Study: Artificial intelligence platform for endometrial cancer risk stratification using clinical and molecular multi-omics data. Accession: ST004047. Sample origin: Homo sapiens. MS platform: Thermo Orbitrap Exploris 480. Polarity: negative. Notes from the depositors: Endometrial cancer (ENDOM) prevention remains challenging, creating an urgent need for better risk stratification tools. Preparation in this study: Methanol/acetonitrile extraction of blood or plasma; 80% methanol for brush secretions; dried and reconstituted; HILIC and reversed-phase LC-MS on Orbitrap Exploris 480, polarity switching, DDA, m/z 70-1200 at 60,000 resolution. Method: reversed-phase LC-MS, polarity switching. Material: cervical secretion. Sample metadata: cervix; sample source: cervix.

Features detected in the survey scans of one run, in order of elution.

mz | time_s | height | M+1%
116.921 | 469 | 1.5e6 | -
283.110 | 469 | 1.1e6 | 20
327.218 | 469 | 9.3e5 | -
622.480 | 469 | 5.2e5 | 39
397.223 | 469 | 3.5e5 | -
507.179 | 469 | 3.2e5 | -
285.207 | 469 | 2.1e6 | 18
117.929 | 469 | 9.3e5 | -
223.134 | 469 | 7.1e5 | -
463.306 | 469 | 3.7e5 | 35
307.189 | 469 | 2.9e5 | -
470.349 | 470 | 2.2e6 | 26
527.407 | 470 | 9.1e5 | 25
530.381 | 470 | 8.3e5 | 27
528.366 | 470 | 4.3e5 | 29
100.936 | 470 | 3.6e5 | -
275.165 | 471 | 9.1e5 | 22
600.330 | 471 | 4.2e5 | -
328.213 | 471 | 7.0e5 | 17
241.181 | 471 | 5.2e5 | 22
473.288 | 471 | 4.3e5 | -
526.293 | 471 | 3.0e5 | -
306.117 | 472 | 4.3e5 | -
269.122 | 472 | 4.3e5 | -
825.239 | 472 | 3.6e5 | 58
514.374 | 472 | 3.5e5 | 47
219.175 | 472 | 2.6e5 | -
248.166 | 473 | 1.4e6 | -
195.139 | 473 | 9.9e5 | -
239.126 | 473 | 9.3e5 | -
468.406 | 473 | 8.8e5 | -
340.249 | 473 | 8.2e5 | 18
412.116 | 473 | 8.0e5 | 48
636.496 | 473 | 7.7e5 | 45
317.212 | 473 | 6.7e5 | -
220.171 | 473 | 5.6e5 | -
256.117 | 473 | 5.5e5 | -
323.223 | 473 | 4.4e5 | -
365.267 | 473 | 3.1e5 | -
342.265 | 473 | 2.0e6 | 20
